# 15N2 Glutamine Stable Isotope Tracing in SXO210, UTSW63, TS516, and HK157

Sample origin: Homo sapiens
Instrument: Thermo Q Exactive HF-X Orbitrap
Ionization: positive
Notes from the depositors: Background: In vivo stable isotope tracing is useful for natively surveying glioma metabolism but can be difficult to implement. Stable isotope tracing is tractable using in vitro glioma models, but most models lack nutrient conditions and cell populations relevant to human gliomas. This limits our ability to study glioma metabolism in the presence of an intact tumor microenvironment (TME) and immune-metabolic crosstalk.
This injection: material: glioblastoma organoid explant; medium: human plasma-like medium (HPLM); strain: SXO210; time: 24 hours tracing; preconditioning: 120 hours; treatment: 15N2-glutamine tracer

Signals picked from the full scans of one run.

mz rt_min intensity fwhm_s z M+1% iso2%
126.074 4.18 6.7e4 22 - - -
335.109 4.18 6.6e4 8 - - -
233.914 4.18 5.8e4 22 - - -
222.083 4.18 4.7e4 8 - - -
634.450 4.18 4.4e4 17 - - -
327.227 4.18 4.4e4 5 - - -
338.883 4.18 3.5e4 9 - - -
724.524 4.18 3.3e4 9 - - -
326.279 4.19 9.9e4 16 - - -
450.268 4.19 9.7e4 21 - - -
118.065 4.19 9.2e4 8 - - -
304.312 4.19 8.8e4 12 - - -
111.091 4.19 8.6e4 16 - - -
118.099 4.19 6.6e4 14 - - -
459.349 4.19 5.8e4 19 - - -
785.586 4.19 4.9e4 10 - - -
126.066 4.19 4.5e4 14 - - -
247.172 4.19 4.2e4 8 - - -
452.393 4.19 3.4e4 21 - - -
112.061 4.21 2.2e5 9 - - -
98.060 4.21 1.2e5 14 - - -
430.378 4.21 8.5e4 30 - - -
118.147 4.21 6.4e4 6 - - -
465.142 4.21 3.6e4 17 - - -
334.273 4.23 3.7e5 21 1 28 -
203.138 4.23 2.3e5 12 - - -
251.159 4.23 1.1e5 12 - - -
212.101 4.23 7.1e4 24 - - -
176.128 4.23 6.3e4 16 - - -
212.088 4.23 5.9e4 21 - - -
196.096 4.23 5.7e4 17 - - -
614.481 4.23 5.3e4 13 - - -
142.086 4.23 3.2e4 9 - - -
200.237 4.25 3.6e5 29 - - -
249.144 4.25 6.5e4 14 - - -
119.085 4.25 4.8e4 12 - - -
341.396 4.25 4.3e4 15 - - -
706.536 4.25 3.3e4 7 - - -
268.099 4.27 6.6e4 17 - - -
115.094 4.27 5.6e4 12 - - -
400.242 4.27 3.7e4 7 - - -
204.122 4.29 2.1e5 13 - - -
246.169 4.29 2.1e5 14 - - -
305.214 4.29 6.4e4 10 - - -
118.088 4.29 5.4e4 12 - - -
246.996 4.29 3.7e4 17 - - -
212.101 4.31 7.2e4 16 - - -
811.601 4.31 6.1e4 15 - - -
180.981 4.31 4.3e4 9 - - -
73.028 4.31 3.2e4 5 - - -
664.454 4.31 3.1e4 10 - - -
194.119 4.33 7.9e4 15 - - -
201.240 4.33 5.2e4 20 - - -
131.118 4.33 4.5e4 14 - - -
529.412 4.33 4.3e4 22 - - -
106.065 4.33 4.3e4 9 - - -
300.200 4.33 4.0e4 6 - - -
502.320 4.33 3.6e4 8 - - -
304.211 4.35 3.9e5 12 - - -
141.113 4.35 2.6e5 13 - - -
175.143 4.35 4.9e4 20 - - -
293.170 4.35 3.4e4 6 - - -
152.070 4.37 3.4e5 10 - - -
271.165 4.37 5.2e4 20 - - -
235.912 4.37 5.2e4 19 - - -
92.057 4.37 4.2e4 9 - - -
127.050 4.37 3.2e4 9 - - -
208.107 4.37 3.2e4 15 - - -
241.704 4.39 6.2e4 17 - - -
271.273 4.39 5.2e4 28 - - -
318.190 4.39 4.6e4 23 - - -
291.252 4.39 4.1e4 9 - - -
511.321 4.43 1.1e5 8 - - -
142.086 4.43 5.3e4 6 - - -
379.304 4.43 4.1e4 9 - - -
320.257 4.43 3.9e4 8 - - -
74.096 4.45 1.2e6 7 - - -
732.550 4.45 2.0e5 8 - - -
134.113 4.45 1.6e5 7 - - -
385.152 4.45 1.2e5 23 - - -
382.043 4.45 6.5e4 20 - - -
235.080 4.45 6.2e4 26 - - -
241.203 4.47 1.9e5 28 - - -
190.049 4.47 6.6e4 7 - - -
394.351 4.47 5.9e4 15 - - -
448.115 4.47 5.9e4 8 - - -
126.055 4.47 5.6e4 26 - - -
179.063 4.47 5.5e4 13 - - -
389.229 4.47 4.1e4 20 - - -
104.107 4.49 3.8e5 6 - - -
155.154 4.49 1.8e5 8 - - -
339.177 4.49 1.3e5 13 - - -
762.591 4.49 1.2e5 21 - - -
160.096 4.49 1.2e5 20 - - -
704.513 4.49 8.5e4 14 - - -
115.050 4.49 7.2e4 19 - - -
74.071 4.49 6.5e4 29 - - -
203.048 4.49 5.8e4 6 - - -
496.419 4.49 5.3e4 15 - - -
232.190 4.49 4.5e4 9 - - -
202.143 4.49 3.8e4 7 - - -
116.107 4.51 5.6e5 9 - - -
182.117 4.51 2.0e5 13 - - -
160.113 4.51 2.0e5 14 - - -
268.094 4.51 1.8e5 10 - - -
129.065 4.51 9.3e4 28 - - -
234.150 4.51 6.7e4 9 - - -
332.169 4.51 6.6e4 8 - - -
110.060 4.51 5.9e4 10 - - -
178.107 4.51 5.7e4 14 - - -
98.071 4.51 5.4e4 57 - - -
216.195 4.51 5.1e4 13 - - -
602.445 4.51 4.6e4 50 - - -
468.387 4.51 4.6e4 9 - - -
121.065 4.51 3.6e4 16 - - -
275.213 4.52 1.7e5 5 - - -
72.081 4.52 9.5e4 29 - - -
297.159 4.52 8.9e4 9 - - -
377.144 4.52 8.4e4 16 - - -
334.221 4.52 8.4e4 7 - - -
76.039 4.52 8.1e4 79 - - -
138.055 4.52 7.0e4 15 - - -
300.470 4.52 6.4e4 20 - - -
106.065 4.52 6.3e4 16 - - -
157.097 4.52 6.0e4 8 - - -
306.242 4.52 6.0e4 9 - - -
157.169 4.52 5.7e4 8 - - -
124.039 4.52 5.2e4 38 - - -
200.128 4.52 4.1e4 10 - - -
134.120 4.54 7.7e5 7 - - -
134.088 4.54 5.6e5 7 - - -
134.122 4.54 2.6e5 10 - - -
134.108 4.54 2.2e5 8 - - -
178.124 4.54 1.5e5 9 - - -
96.044 4.54 1.4e5 16 - - -
136.032 4.54 1.2e5 9 - - -
284.221 4.54 1.1e5 15 - - -
482.403 4.54 1.1e5 17 - - -
279.154 4.54 6.1e4 10 - - -
300.467 4.54 5.9e4 23 - - -
252.143 4.54 5.2e4 14 - - -
646.471 4.54 4.6e4 20 - - -
225.213 4.56 2.7e5 12 - - -
479.190 4.56 1.5e5 9 - - -
166.086 4.56 1.5e5 12 - - -
294.099 4.56 1.0e5 14 - - -
296.169 4.56 6.2e4 16 - - -
634.450 4.56 5.2e4 10 - - -
77.803 4.56 5.1e4 16 - - -
130.086 4.58 2.1e5 9 - - -
134.126 4.58 1.8e5 12 - - -
134.110 4.58 1.6e5 10 - - -
244.154 4.58 8.9e4 13 - - -
231.123 4.58 7.0e4 45 - - -
118.110 4.58 4.9e4 34 - - -
175.090 4.58 4.3e4 34 - - -
269.100 4.60 3.1e5 12 - - -
134.089 4.60 2.7e5 6 - - -
268.095 4.60 2.6e5 9 - - -
148.042 4.60 2.5e5 7 - - -
119.089 4.60 2.3e5 41 - - -
276.983 4.60 2.1e5 10 - - -
137.058 4.60 1.7e5 12 - - -
268.185 4.60 1.5e5 12 - - -
388.253 4.60 8.3e4 24 - - -
132.065 4.60 7.8e4 41 - - -
390.086 4.60 7.2e4 9 - - -
759.569 4.60 7.1e4 10 - - -
371.080 4.60 6.8e4 9 - - -
432.279 4.60 6.3e4 15 - - -
372.076 4.62 2.2e5 15 - - -
164.127 4.62 2.1e5 13 - - -
268.024 4.62 1.5e5 6 - - -
136.033 4.62 1.2e5 6 - - -
213.159 4.62 1.1e5 14 - - -
431.085 4.62 9.2e4 21 - - -
344.227 4.62 9.0e4 23 - - -
428.372 4.62 9.0e4 13 - - -
119.035 4.62 8.2e4 9 - - -
151.096 4.62 6.6e4 16 - - -
256.174 4.62 6.4e4 19 - - -
291.083 4.62 6.2e4 9 - - -
352.304 4.62 5.7e4 52 - - -
212.152 4.62 5.5e4 63 - - -
101.059 4.64 8.7e4 16 - - -
169.133 4.64 8.6e4 44 - - -
433.330 4.64 7.4e4 6 - - -
270.154 4.66 8.0e5 9 1 8 -
253.127 4.66 7.2e5 9 1 12 -
275.109 4.66 2.5e5 9 - - -
205.118 4.66 1.1e5 16 - - -
213.113 4.66 7.0e4 15 - - -
399.249 4.66 6.9e4 14 - - -
105.070 4.66 3.9e4 9 - - -
218.138 4.68 1.1e6 9 1 9 -
180.101 4.68 3.3e5 12 - - -
370.294 4.68 1.1e5 7 - - -
167.081 4.68 6.7e4 13 - - -
274.164 4.68 6.4e4 10 - - -
230.211 4.68 5.2e4 10 - - -
